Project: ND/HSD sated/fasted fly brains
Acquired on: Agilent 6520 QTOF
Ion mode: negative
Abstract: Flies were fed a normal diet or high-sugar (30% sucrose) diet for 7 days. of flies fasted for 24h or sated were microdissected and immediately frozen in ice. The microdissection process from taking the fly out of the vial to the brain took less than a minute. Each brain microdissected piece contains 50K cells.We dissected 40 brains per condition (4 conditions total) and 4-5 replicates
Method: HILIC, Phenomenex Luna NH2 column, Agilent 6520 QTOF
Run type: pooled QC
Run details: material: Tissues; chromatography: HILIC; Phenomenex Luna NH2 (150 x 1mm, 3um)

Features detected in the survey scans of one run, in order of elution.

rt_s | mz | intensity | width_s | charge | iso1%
627 | 138.941 | 9.1e2 | 16 | - | -
627 | 876.449 | 8.6e2 | 20 | - | -
627 | 233.042 | 7.9e2 | 26 | - | -
627 | 152.936 | 7.9e2 | 14 | - | -
630 | 292.054 | 2.1e3 | 16 | - | -
630 | 270.882 | 1.0e3 | 6 | - | -
632 | 223.011 | 1.2e3 | 28 | - | -
633 | 357.130 | 1.1e3 | 18 | - | -
634 | 255.232 | 2.5e3 | 75 | - | -
634 | 292.058 | 2.2e3 | 18 | - | -
634 | 263.035 | 1.7e3 | 7 | - | -
634 | 286.099 | 9.8e2 | 11 | - | -
634 | 279.005 | 7.6e2 | 24 | - | -
635 | 357.072 | 8.8e2 | 18 | - | -
636 | 263.031 | 1.6e3 | 28 | - | -
636 | 351.070 | 1.1e3 | 15 | - | -
636 | 481.163 | 9.3e2 | 11 | - | -
636 | 199.167 | 7.9e2 | 17 | - | -
637 | 319.026 | 2.5e3 | 22 | - | -
637 | 341.009 | 7.9e2 | 21 | - | -
638 | 203.020 | 2.6e3 | 26 | - | -
638 | 227.064 | 1.8e3 | 25 | - | -
638 | 249.038 | 1.2e3 | 9 | - | -
638 | 273.009 | 8.1e2 | 16 | - | -
638 | 373.054 | 7.5e2 | 14 | - | -
639 | 335.093 | 1.6e3 | 10 | - | -
639 | 205.018 | 9.4e2 | 24 | - | -
639 | 109.040 | 8.6e2 | 18 | - | -
639 | 258.919 | 8.0e2 | 14 | - | -
640 | 329.086 | 2.5e3 | 17 | - | -
641 | 173.955 | 1.4e3 | 9 | - | -
641 | 168.046 | 1.0e3 | 27 | - | -
642 | 147.064 | 8.7e2 | 20 | - | -
642 | 288.978 | 8.5e2 | 39 | - | -
643 | 273.006 | 1.1e3 | 12 | - | -
644 | 1030.019 | 7.3e2 | 9 | - | -
647 | 174.953 | 1.1e3 | 5 | - | -
648 | 173.957 | 1.7e3 | 55 | - | -
651 | 258.922 | 8.7e2 | 29 | - | -
652 | 210.920 | 1.4e3 | 39 | - | -
653 | 249.034 | 1.3e3 | 25 | - | -
653 | 292.892 | 1.2e3 | 24 | - | -
653 | 171.138 | 1.1e3 | 36 | - | -
653 | 288.907 | 9.4e2 | 22 | - | -
654 | 174.954 | 1.4e3 | 25 | - | -
655 | 172.060 | 1.4e3 | 28 | - | -
655 | 234.922 | 9.8e2 | 19 | - | -
656 | 325.020 | 8.1e2 | 32 | - | -
657 | 132.936 | 1.2e3 | 30 | - | -
657 | 292.889 | 1.1e3 | 10 | - | -
657 | 285.100 | 8.2e2 | 5 | - | -
657 | 310.901 | 7.4e2 | 22 | - | -
657 | 115.077 | 7.2e2 | 8 | - | -
659 | 247.043 | 1.9e3 | 21 | - | -
660 | 121.029 | 1.0e3 | 39 | - | -
660 | 272.085 | 8.6e2 | 17 | - | -
661 | 665.213 | 1.7e3 | 45 | - | -
661 | 192.901 | 7.7e2 | 20 | - | -
662 | 208.070 | 9.5e2 | 24 | - | -
663 | 247.045 | 1.5e3 | 14 | - | -
665 | 231.061 | 7.4e2 | 6 | - | -
667 | 691.976 | 2.0e3 | 6 | - | -
667 | 104.036 | 9.1e2 | 23 | - | -
667 | 807.992 | 8.3e2 | 13 | - | -
668 | 204.911 | 1.3e3 | 28 | - | -
668 | 134.973 | 1.2e3 | 32 | - | -
668 | 126.016 | 1.2e3 | 17 | - | -
669 | 156.951 | 1.6e3 | 20 | - | -
670 | 138.942 | 1.7e3 | 19 | - | -
670 | 176.928 | 1.1e3 | 21 | - | -
670 | 254.904 | 1.0e3 | 26 | - | -
671 | 254.958 | 2.0e3 | 19 | - | -
671 | 98.952 | 1.6e3 | 28 | - | -
671 | 244.905 | 1.1e3 | 8 | - | -
671 | 158.950 | 9.3e2 | 14 | - | -
671 | 233.045 | 9.0e2 | 32 | - | -
672 | 122.967 | 2.1e3 | 15 | - | -
672 | 350.867 | 9.8e2 | 16 | - | -
673 | 228.929 | 2.5e3 | 10 | - | -
673 | 156.954 | 1.8e3 | 8 | - | -
673 | 334.896 | 1.7e3 | 12 | - | -
673 | 230.923 | 1.3e3 | 12 | - | -
673 | 456.835 | 8.1e2 | 10 | - | -
673 | 257.046 | 7.8e2 | 5 | - | -
673 | 302.864 | 7.6e2 | 7 | - | -
673 | 416.836 | 7.5e2 | 8 | - | -
674 | 198.965 | 2.7e3 | 19 | - | -
674 | 228.932 | 2.3e3 | 13 | - | -
674 | 180.938 | 1.1e3 | 10 | - | -
674 | 186.037 | 1.1e3 | 14 | - | -
675 | 400.866 | 1.6e3 | 12 | - | -
675 | 164.973 | 1.2e3 | 9 | - | -
675 | 174.921 | 9.2e2 | 8 | - | -
675 | 155.066 | 9.2e2 | 7 | - | -
675 | 238.957 | 9.1e2 | 10 | - | -
675 | 434.858 | 8.9e2 | 10 | - | -
675 | 506.828 | 8.1e2 | 10 | - | -
676 | 270.940 | 2.5e3 | 10 | - | -
676 | 286.895 | 2.2e3 | 9 | - | -
676 | 276.941 | 1.4e3 | 20 | - | -
